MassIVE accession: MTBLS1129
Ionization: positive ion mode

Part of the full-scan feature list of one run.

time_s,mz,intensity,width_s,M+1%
138,360.018,5.6e3,3,-
138,145.005,3.8e3,3,-
138,236.992,3.3e3,7,-
138,272.933,7.8e3,2,-
138,330.201,6.3e3,3,21
138,353.219,3.6e3,4,-
139,375.187,6.1e3,2,-
139,334.140,4.3e3,2,-
140,346.223,1.1e4,2,16
140,589.298,5.3e3,3,70
140,276.181,3.9e3,3,-
140,227.081,9.9e3,3,-
140,579.482,5.0e3,2,-
140,229.152,4.7e3,4,-
140,348.175,3.2e3,3,-
140,434.570,2.9e3,3,67
140,435.240,2.6e3,3,-
140,159.092,1.7e4,2,-
140,132.081,1.5e4,2,11
140,117.059,1.5e4,2,-
140,115.055,1.2e4,2,-
140,227.078,1.1e4,3,15
140,188.318,9.9e3,1,-
140,373.003,8.6e3,2,-
140,142.065,8.6e3,2,-
140,306.040,8.2e3,2,-
140,145.086,5.5e3,2,-
140,622.327,5.2e3,3,46
140,579.682,3.9e3,2,-
140,160.076,3.8e3,2,-
140,193.521,3.3e3,2,-
140,273.071,3.2e3,2,-
140,329.196,3.1e3,2,43
140,586.296,3.0e3,2,42
140,375.034,2.6e3,2,-
141,178.135,1.0e4,2,11
141,130.065,9.9e3,2,14
141,243.044,6.7e3,2,-
141,284.071,6.1e3,3,-
141,302.080,5.4e3,3,-
141,622.076,4.2e3,3,81
141,391.010,3.5e3,3,-
141,290.058,3.4e3,2,-
141,389.200,3.1e3,3,-
141,796.296,3.1e3,2,42
141,341.014,3.0e3,2,-
141,311.031,2.8e3,2,-
141,261.143,8.8e3,2,-
141,590.312,4.5e3,3,-
141,366.189,4.0e3,3,-
141,376.171,3.3e3,3,-
141,236.995,2.8e3,3,-
141,548.774,2.5e3,1,91
141,654.336,2.5e3,2,-
142,708.109,4.2e3,2,105
142,199.189,3.4e3,11,-
142,439.237,2.6e3,2,76
142,590.061,2.6e3,2,-
142,708.356,6.0e3,2,43
142,567.094,3.2e3,3,-
142,577.027,2.9e3,3,95
142,640.086,2.7e3,2,-
142,500.919,2.5e3,2,-
142,734.301,1.2e4,2,30
142,386.628,1.1e4,2,38
142,566.687,3.8e3,2,-
142,456.519,2.9e3,2,55
142,456.766,2.7e3,2,45
143,475.254,7.0e3,3,58
143,221.169,5.8e3,3,31
143,633.337,5.0e3,3,108
143,410.227,2.9e3,2,46
143,441.331,9.7e3,2,23
143,475.506,6.9e3,3,-
143,274.968,3.8e3,4,-
143,114.091,3.3e3,3,-
143,484.742,3.0e3,3,50
143,281.113,1.9e4,2,-
143,218.977,2.9e3,13,-
143,658.837,2.7e3,3,72
143,332.181,2.5e3,3,-
144,220.026,4.9e3,7,-
144,438.258,3.4e3,3,-
144,534.290,3.2e3,2,75
144,321.063,5.4e3,2,-
144,448.252,4.8e3,2,50
144,459.243,3.9e3,2,48
144,456.236,3.8e3,2,43
144,493.014,2.9e3,3,70
144,507.517,2.6e3,3,33
144,443.487,2.5e3,3,-
144,561.538,2.5e3,3,-
144,522.782,4.0e3,3,47
144,590.302,3.2e3,3,-
144,493.264,2.8e3,2,-
145,145.002,3.7e3,17,-
145,561.285,3.4e3,3,76
145,433.559,3.1e3,2,92
145,412.561,2.6e3,5,35
145,261.143,2.0e4,2,-
145,390.189,5.8e3,3,20
145,292.693,4.0e3,2,49
145,443.244,2.6e3,4,-
146,547.622,6.6e3,2,16
146,442.748,3.8e3,3,-
146,362.189,3.7e3,2,-
146,676.338,2.6e3,2,-
146,378.632,2.4e3,1,-
146,198.938,4.2e3,2,-
146,718.307,2.8e3,2,-
146,283.175,1.4e4,2,13
146,475.915,4.8e3,3,80
146,533.867,4.3e3,2,-
146,667.079,3.7e3,2,42
146,666.826,2.8e3,2,110
147,362.636,7.2e3,3,35
147,271.916,3.6e3,7,-
147,504.933,3.5e3,3,112
147,533.668,3.3e3,2,-
147,534.063,2.6e3,3,-
147,686.317,1.3e4,2,32
147,272.936,8.3e3,8,-
147,529.788,5.6e3,2,66
147,504.938,4.5e3,3,88
147,571.299,3.6e3,3,90
147,241.999,2.7e3,8,-
148,316.213,4.0e3,2,-
148,70.013,6.1e3,128,-
148,274.965,4.2e3,10,-
148,279.684,3.5e3,3,-
148,449.261,2.9e3,2,46
148,418.200,2.7e3,2,45
148,301.119,9.2e3,4,14
148,239.969,9.1e3,4,-
148,279.688,3.9e3,3,-
149,470.722,1.3e4,2,47
149,547.951,6.9e3,3,92
149,491.757,4.2e3,2,58
149,326.799,3.7e3,3,47
149,469.773,2.8e3,2,54
149,258.130,3.6e3,13,-
149,489.698,3.5e3,3,49
149,458.583,2.9e3,2,87
149,333.883,2.5e3,3,-
149,384.772,1.0e4,2,49
149,424.897,3.8e3,3,65
150,505.264,5.6e3,3,74
150,177.138,2.7e3,3,-
150,760.879,2.5e3,3,84
150,279.092,6.7e3,11,-
150,520.241,2.7e3,3,63
150,257.187,4.4e3,2,-
150,591.274,3.3e3,3,63
150,462.727,2.9e3,2,-
150,222.150,2.9e3,2,-
150,195.958,2.6e3,3,-
151,269.126,8.8e3,3,-
151,198.941,1.7e4,2,-
151,188.919,1.2e4,2,-
151,429.256,9.7e3,1,-
151,88.023,9.2e3,1,-
151,280.097,7.7e3,2,-
151,120.082,7.1e3,1,-
151,558.288,6.7e3,1,-
151,101.950,6.5e3,1,-
151,299.045,5.7e3,3,-
151,100.112,5.4e3,1,-
151,77.039,4.2e3,2,-
151,216.951,3.9e3,55,-
151,229.144,3.6e3,4,-
151,361.868,3.4e3,2,-
151,176.554,3.9e3,276,-
151,188.068,3.5e3,4,-
152,585.374,8.8e3,2,29
152,390.692,3.6e3,2,-
152,765.368,3.4e3,2,85
152,186.036,3.3e3,244,-
152,523.228,3.2e3,2,-
152,616.522,2.9e3,2,-
152,301.076,2.6e3,13,-
152,556.234,2.6e3,1,63
152,510.584,1.8e4,2,85
152,295.127,6.8e3,3,17
152,534.254,3.5e3,2,58
152,258.133,2.9e3,4,-
152,392.676,2.4e3,2,-
153,218.151,6.1e3,83,-
153,523.569,2.9e3,2,50
153,146.029,2.5e3,168,-
153,130.158,1.8e4,2,-
153,453.979,2.7e3,2,-
153,327.201,1.8e4,2,15
153,344.227,1.3e4,2,15
153,365.155,3.1e3,2,-
153,588.775,2.6e3,2,54
153,588.532,2.5e3,2,76
154,274.968,3.9e3,3,-
154,396.175,2.9e3,2,-
154,147.092,5.0e3,3,-
154,346.139,2.9e3,3,34
